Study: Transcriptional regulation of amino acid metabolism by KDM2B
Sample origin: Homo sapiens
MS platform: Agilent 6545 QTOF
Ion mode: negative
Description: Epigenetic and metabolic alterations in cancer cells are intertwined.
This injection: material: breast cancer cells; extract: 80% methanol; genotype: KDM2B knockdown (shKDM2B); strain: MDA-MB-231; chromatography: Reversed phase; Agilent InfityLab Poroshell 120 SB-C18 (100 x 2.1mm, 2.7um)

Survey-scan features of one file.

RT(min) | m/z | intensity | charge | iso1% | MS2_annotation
10.93 | 355.0205 | 3.6e5 | - | - |
10.94 | 454.1117 | 1.5e7 | 1 | 22 |
10.94 | 476.0928 | 3.9e5 | 1 | 19 |
10.94 | 333.0919 | 3.6e5 | 1 | 15 |
11.07 | 201.1126 | 6.2e5 | 1 | 11 |
11.09 | 365.1176 | 8.7e5 | 1 | 18 |
11.24 | 201.1126 | 1.8e6 | 1 | 10 | Sebacic acid, C10H18O4 [M-H]-
11.27 | 96.9682 | 4.3e5 | - | - |
11.37 | 723.4289 | 1.1e6 | 1 | 37 |
11.38 | 365.1176 | 4.1e5 | 1 | 20 |
11.43 | 341.0042 | 4.4e5 | - | - |
11.54 | 373.0106 | 4.4e5 | - | - |
11.67 | 96.9682 | 4.2e5 | - | - |
11.81 | 291.0072 | 4.7e5 | - | - |
11.90 | 228.1601 | 3.3e6 | 1 | 13 |
11.97 | 96.9682 | 4.2e5 | - | - |
11.99 | 259.0008 | 3.8e5 | - | - |
12.02 | 256.9853 | 5.8e5 | 1 | 7 |
12.05 | 221.0254 | 4.3e5 | - | - |
12.14 | 259.1549 | 3.5e5 | 1 | 14 |
12.18 | 173.1172 | 4.6e5 | - | - |
12.35 | 215.1282 | 1.5e6 | - | - |
12.35 | 405.0168 | 3.9e5 | - | - |
12.41 | 401.0883 | 4.6e5 | 1 | 21 |
12.50 | 514.2850 | 9.2e5 | 1 | 29 |
12.53 | 357.0614 | 5.9e5 | 1 | 22 |
12.54 | 314.9884 | 7.4e5 | 1 | 7 |
12.58 | 193.0864 | 1.3e6 | 1 | 11 |
12.61 | 274.9764 | 3.8e5 | - | - |
12.66 | 251.0924 | 1.1e6 | 1 | 13 |
12.66 | 207.1019 | 9.2e5 | 1 | 13 |
12.67 | 881.5257 | 8.0e5 | 1 | 47 |
12.76 | 253.1448 | 5.9e5 | 1 | 14 |
12.88 | 242.1760 | 3.7e7 | 1 | 14 |
12.88 | 278.1530 | 9.9e5 | 1 | 13 |
12.88 | 310.1635 | 7.3e5 | 1 | 15 |
12.89 | 391.0010 | 4.0e5 | - | - |
12.95 | 881.5256 | 1.8e6 | 1 | 49 |
13.02 | 146.9376 | 8.6e5 | - | - |
13.03 | 190.9277 | 1.7e6 | - | - |
13.18 | 420.2516 | 3.2e7 | 1 | 25 |
13.18 | 374.2455 | 5.6e6 | 1 | 23 |
13.18 | 410.2223 | 2.7e6 | 1 | 23 |
13.18 | 162.8379 | 7.4e5 | 1 | 3 |
13.18 | 160.8410 | 7.0e5 | - | - |
13.18 | 795.5041 | 4.0e5 | 1 | 44 |
13.18 | 785.4751 | 3.9e5 | 1 | 42 |
13.31 | 229.1439 | 2.1e6 | 1 | 13 |
13.66 | 309.1712 | 8.9e5 | 1 | 18 |
13.68 | 293.1760 | 1.0e6 | 1 | 18 |
13.75 | 256.1919 | 4.3e5 | 1 | 15 |
13.78 | 375.0535 | 4.7e6 | 1 | 15 |
13.78 | 329.0468 | 1.4e6 | 1 | 15 |
13.78 | 365.0234 | 3.9e5 | 1 | 12 |
13.82 | 315.1817 | 7.9e5 | 1 | 19 | C16H27O6-
13.82 | 293.1759 | 7.0e5 | 1 | 17 |
13.85 | 224.0924 | 5.0e5 | 1 | 13 |
13.96 | 194.0816 | 9.1e5 | - | - |
14.15 | 243.1603 | 2.9e6 | 1 | 14 |
14.20 | 514.2850 | 6.4e5 | 1 | 31 |
14.22 | 405.0990 | 8.7e5 | 1 | 25 |
14.32 | 285.1259 | 6.0e5 | 1 | 18 |
14.51 | 270.2073 | 7.6e5 | 1 | 17 |
14.58 | 349.0721 | 1.0e7 | 1 | 22 |
14.58 | 395.0768 | 1.3e6 | 1 | 25 |
14.71 | 179.0092 | 4.5e5 | 1 | 8 |
14.74 | 327.1640 | 4.2e5 | 1 | 19 |
14.79 | 266.1038 | 4.0e5 | 1 | 16 |
14.87 | 257.1759 | 7.0e5 | 1 | 14 |
14.87 | 481.1306 | 4.5e5 | 1 | 31 |
14.94 | 347.0932 | 8.2e5 | 1 | 21 |
14.94 | 365.0665 | 4.2e5 | 1 | 22 |
14.97 | 387.2875 | 5.2e5 | 1 | 23 |
15.11 | 277.1810 | 8.0e5 | 1 | 15 |
15.17 | 233.1545 | 3.7e5 | 1 | 16 |
15.20 | 425.1042 | 2.0e7 | 1 | 28 |
15.21 | 277.0498 | 6.1e5 | - | - |
15.28 | 323.1984 | 2.1e6 | 1 | 19 |
15.28 | 234.1862 | 1.0e6 | 1 | 14 |
15.28 | 313.1695 | 9.6e5 | 1 | 16 |
15.29 | 277.1919 | 9.4e6 | 1 | 17 |
15.31 | 275.1654 | 9.4e5 | 1 | 17 |
15.48 | 221.1545 | 1.5e6 | 1 | 14 |
15.49 | 271.1915 | 6.4e5 | 1 | 17 |
15.52 | 423.1242 | 7.8e5 | 1 | 25 |
15.59 | 469.0939 | 4.2e5 | 1 | 31 |
15.65 | 363.0882 | 4.4e5 | 1 | 23 |
15.69 | 305.1869 | 1.9e6 | 1 | 18 |
15.69 | 501.1354 | 7.5e5 | 1 | 32 |
15.69 | 351.1926 | 4.9e5 | 1 | 19 |
15.96 | 250.1451 | 5.0e5 | - | - |
16.01 | 269.2125 | 5.8e5 | 1 | 17 |
16.05 | 285.2069 | 5.0e5 | 1 | 16 |
16.12 | 265.1480 | 9.9e6 | 1 | 13 |
16.18 | 271.2275 | 7.9e5 | 1 | 19 |
16.21 | 276.1606 | 4.3e5 | 1 | 18 |
16.40 | 243.1962 | 4.6e5 | 1 | 16 |
16.41 | 297.1530 | 1.7e6 | 1 | 17 |
16.50 | 269.2125 | 4.3e5 | 1 | 16 |
16.67 | 309.1738 | 9.4e5 | 1 | 16 |
